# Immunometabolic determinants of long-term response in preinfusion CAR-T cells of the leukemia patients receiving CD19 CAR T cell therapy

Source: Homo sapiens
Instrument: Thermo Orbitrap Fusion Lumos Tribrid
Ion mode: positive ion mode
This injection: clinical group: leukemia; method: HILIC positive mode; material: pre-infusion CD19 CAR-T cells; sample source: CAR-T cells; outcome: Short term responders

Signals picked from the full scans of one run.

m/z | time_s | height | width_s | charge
152.0819 | 15 | 9.1e4 | 7 | -
123.0916 | 16 | 2.0e5 | 48 | -
188.0928 | 16 | 1.3e5 | 5 | -
161.0921 | 16 | 1.1e5 | 14 | -
175.0977 | 16 | 1.1e5 | 6 | -
141.1022 | 16 | 1.0e5 | 42 | -
178.2850 | 17 | 1.7e5 | 10 | -
208.0209 | 18 | 1.7e5 | 38 | -
228.1596 | 18 | 1.4e5 | 44 | -
178.0724 | 18 | 9.8e4 | 11 | -
126.1364 | 19 | 1.0e5 | 47 | -
201.1234 | 20 | 1.5e5 | 53 | -
196.1261 | 20 | 1.2e5 | 41 | -
114.0913 | 20 | 8.4e5 | 3 | 1
154.0443 | 20 | 1.2e5 | 45 | -
79.0416 | 20 | 1.0e5 | 11 | -
113.1072 | 21 | 9.1e5 | 4 | -
402.9877 | 22 | 1.5e5 | 36 | -
154.0863 | 22 | 1.6e5 | 46 | -
180.1384 | 22 | 1.2e5 | 43 | -
330.2640 | 22 | 1.1e5 | 51 | -
327.1802 | 22 | 9.0e4 | 6 | -
151.9790 | 22 | 9.0e4 | 23 | -
151.9752 | 23 | 1.5e5 | 43 | -
374.2172 | 23 | 1.0e5 | 15 | -
280.2635 | 23 | 9.4e4 | 11 | -
240.1960 | 23 | 9.4e4 | 17 | -
421.9825 | 23 | 9.1e4 | 3 | -
113.1072 | 23 | 8.9e5 | 3 | -
112.0869 | 23 | 5.6e5 | 2 | -
126.1025 | 23 | 4.2e5 | 3 | -
86.0838 | 23 | 3.4e5 | 2 | -
190.1087 | 23 | 2.8e5 | 4 | -
119.0815 | 23 | 2.7e5 | 3 | -
178.2850 | 23 | 2.4e5 | 3 | -
150.1026 | 23 | 1.7e5 | 13 | -
214.9835 | 23 | 1.6e5 | 37 | -
142.0611 | 23 | 1.5e5 | 28 | -
396.9789 | 23 | 1.5e5 | 43 | -
211.9971 | 23 | 1.4e5 | 19 | -
158.0924 | 23 | 1.3e5 | 4 | -
229.2357 | 23 | 1.1e5 | 7 | -
266.1056 | 23 | 9.6e4 | 8 | -
269.2110 | 23 | 9.4e4 | 5 | -
114.0913 | 25 | 8.8e5 | 4 | -
223.9265 | 25 | 1.6e5 | 39 | -
289.2568 | 25 | 1.6e5 | 45 | -
180.9817 | 25 | 1.5e5 | 45 | -
169.1335 | 25 | 1.1e5 | 29 | -
242.2116 | 25 | 1.1e5 | 41 | -
324.2017 | 25 | 9.5e4 | 3 | -
141.9833 | 25 | 3.7e5 | 44 | -
394.1542 | 25 | 1.7e5 | 43 | -
234.1490 | 26 | 1.4e5 | 49 | -
340.2846 | 26 | 1.3e5 | 45 | -
332.2068 | 26 | 1.1e5 | 24 | -
126.0549 | 26 | 9.7e4 | 21 | -
156.9906 | 26 | 1.3e5 | 41 | -
338.1457 | 26 | 1.0e5 | 26 | -
113.1072 | 27 | 9.9e5 | 9 | -
212.9914 | 27 | 1.6e5 | 46 | -
139.1229 | 27 | 1.2e5 | 29 | -
332.1705 | 27 | 1.1e5 | 32 | -
127.0752 | 27 | 1.0e5 | 5 | -
114.0913 | 27 | 9.4e5 | 5 | -
209.0130 | 27 | 7.1e5 | 43 | -
167.9864 | 27 | 4.4e5 | 43 | -
397.9630 | 27 | 2.6e5 | 46 | -
361.9612 | 27 | 1.5e5 | 41 | -
196.9949 | 27 | 1.2e5 | 35 | -
417.1686 | 27 | 1.2e5 | 3 | -
238.1439 | 27 | 9.3e4 | 31 | -
123.0803 | 28 | 8.1e5 | 2 | -
126.9720 | 28 | 1.2e5 | 42 | -
122.0812 | 28 | 1.0e5 | 11 | -
225.1486 | 28 | 9.7e4 | 8 | -
108.0556 | 29 | 1.2e5 | 5 | -
140.0818 | 30 | 1.0e6 | 3 | -
122.0713 | 30 | 9.5e5 | 3 | -
149.0822 | 30 | 6.6e5 | 2 | -
112.0869 | 30 | 6.4e5 | 2 | -
151.0975 | 30 | 5.4e5 | 2 | -
136.0869 | 30 | 5.2e5 | 3 | -
101.0345 | 30 | 5.0e5 | 3 | -
202.1085 | 30 | 4.3e5 | 5 | -
76.0392 | 30 | 4.2e5 | 3 | -
137.0821 | 30 | 3.9e5 | 2 | -
161.0821 | 30 | 3.9e5 | 2 | -
126.1025 | 30 | 3.9e5 | 3 | -
190.1087 | 30 | 3.8e5 | 3 | -
178.1088 | 30 | 3.3e5 | 3 | -
165.1134 | 30 | 3.2e5 | 3 | -
119.0815 | 30 | 3.2e5 | 3 | -
96.0556 | 30 | 2.9e5 | 9 | -
153.1135 | 30 | 2.9e5 | 3 | -
179.0927 | 30 | 2.7e5 | 7 | -
84.0556 | 30 | 2.2e5 | 5 | -
167.0928 | 30 | 2.1e5 | 6 | -
182.0925 | 30 | 1.9e5 | 6 | -
100.0630 | 30 | 1.9e5 | 5 | -
158.0925 | 30 | 1.8e5 | 4 | -
214.1082 | 30 | 1.6e5 | 3 | -
142.0975 | 30 | 1.3e5 | 8 | -
228.1237 | 30 | 1.3e5 | 4 | -
120.0556 | 30 | 1.3e5 | 28 | -
225.9219 | 30 | 1.3e5 | 38 | -
123.0802 | 30 | 9.1e5 | 2 | -
265.1629 | 30 | 2.9e5 | 46 | -
280.2635 | 30 | 1.1e5 | 18 | -
412.3421 | 30 | 1.1e5 | 34 | -
187.1078 | 31 | 1.4e5 | 47 | -
169.9859 | 31 | 1.1e5 | 27 | -
250.0253 | 31 | 5.6e5 | 46 | -
252.0044 | 31 | 9.4e4 | 7 | -
308.1858 | 32 | 1.7e5 | 9 | -
438.9896 | 32 | 1.5e5 | 34 | -
205.1223 | 32 | 1.3e5 | 23 | -
165.1022 | 32 | 1.3e5 | 18 | -
350.3054 | 32 | 9.5e4 | 7 | -
123.0800 | 32 | 9.6e5 | 3 | -
288.2534 | 32 | 8.7e5 | 46 | -
210.1125 | 32 | 1.3e5 | 19 | -
438.3791 | 32 | 1.1e5 | 13 | -
279.2319 | 32 | 1.1e5 | 12 | -
220.1697 | 32 | 1.1e5 | 33 | -
482.4050 | 32 | 1.1e5 | 8 | -
352.1421 | 32 | 1.0e5 | 41 | -
283.1751 | 32 | 9.7e4 | 41 | -
240.1960 | 32 | 9.7e4 | 9 | -
304.1756 | 33 | 1.3e5 | 45 | -
169.0018 | 33 | 2.3e5 | 45 | -
155.0703 | 33 | 9.9e4 | 26 | -
280.1192 | 33 | 9.6e4 | 9 | -
156.0767 | 33 | 9.5e4 | 13 | -
96.0681 | 34 | 2.3e5 | 7 | -
167.0815 | 34 | 1.0e5 | 18 | -
227.0093 | 35 | 1.4e5 | 46 | -
355.9524 | 35 | 1.3e5 | 42 | -
253.1798 | 35 | 1.2e5 | 12 | -
300.2020 | 35 | 1.1e5 | 42 | -
165.1386 | 35 | 9.0e4 | 11 | -
94.0651 | 35 | 2.0e5 | 59 | -
214.1227 | 35 | 1.2e5 | 46 | -
186.1489 | 35 | 9.5e4 | 17 | -
112.0869 | 36 | 5.4e5 | 5 | -
102.1277 | 36 | 5.3e5 | 25 | -
193.0063 | 36 | 1.4e5 | 46 | -
324.2018 | 36 | 1.0e5 | 13 | -
167.9985 | 36 | 9.7e4 | 38 | -
192.1020 | 36 | 9.2e4 | 43 | -
123.0804 | 36 | 9.5e5 | 13 | -
149.0823 | 36 | 3.6e5 | 10 | -
254.0179 | 36 | 3.2e5 | 46 | -
190.1088 | 36 | 2.7e5 | 10 | -
176.0931 | 36 | 2.5e5 | 3 | -
204.1242 | 36 | 2.5e5 | 3 | -
192.1244 | 36 | 2.0e5 | 11 | -
217.1195 | 36 | 2.0e5 | 4 | -
177.1134 | 36 | 1.8e5 | 6 | -
226.1076 | 36 | 1.7e5 | 37 | -
229.1195 | 36 | 1.5e5 | 7 | -
231.1355 | 36 | 1.5e5 | 4 | -
121.0760 | 36 | 1.2e5 | 5 | -
181.1086 | 36 | 1.1e5 | 4 | -
228.1235 | 36 | 1.1e5 | 13 | -
167.1291 | 36 | 9.7e4 | 7 | -
139.9878 | 37 | 9.7e5 | 45 | -
187.2251 | 37 | 2.0e5 | 10 | -
90.0913 | 37 | 1.2e5 | 45 | -
198.1125 | 37 | 9.7e4 | 20 | -
216.1594 | 37 | 9.5e4 | 6 | -
335.0108 | 37 | 3.6e5 | 3 | -
113.1072 | 38 | 9.2e5 | 5 | -
169.9660 | 38 | 1.6e5 | 46 | -
122.0812 | 38 | 1.2e5 | 26 | -
114.0913 | 39 | 1.0e6 | 14 | -
184.0016 | 39 | 2.5e5 | 43 | -
182.0812 | 39 | 1.6e5 | 45 | -
310.9185 | 39 | 1.2e5 | 44 | -
325.2011 | 39 | 1.2e5 | 43 | -
156.1019 | 39 | 1.2e5 | 33 | -
373.9630 | 39 | 1.1e5 | 37 | -
151.9789 | 39 | 1.1e5 | 3 | -
251.2007 | 39 | 9.6e4 | 12 | -
159.0764 | 39 | 9.3e4 | 17 | -
439.9734 | 39 | 9.3e4 | 4 | -
398.9642 | 39 | 9.1e4 | 22 | -
266.1056 | 40 | 1.1e5 | 21 | -
181.0860 | 40 | 9.9e4 | 26 | -
241.1190 | 40 | 9.5e4 | 9 | -
185.0921 | 40 | 9.2e4 | 19 | -
113.1072 | 40 | 1.0e6 | 8 | -
126.1025 | 40 | 3.8e5 | 3 | -
211.0104 | 40 | 1.4e5 | 38 | -
200.1281 | 40 | 1.4e5 | 47 | -
214.9879 | 40 | 1.1e5 | 20 | -
155.9742 | 41 | 1.3e5 | 14 | -
75.0997 | 42 | 1.0e6 | 7 | -
177.1387 | 42 | 2.0e5 | 55 | -
380.2642 | 42 | 1.2e5 | 44 | -
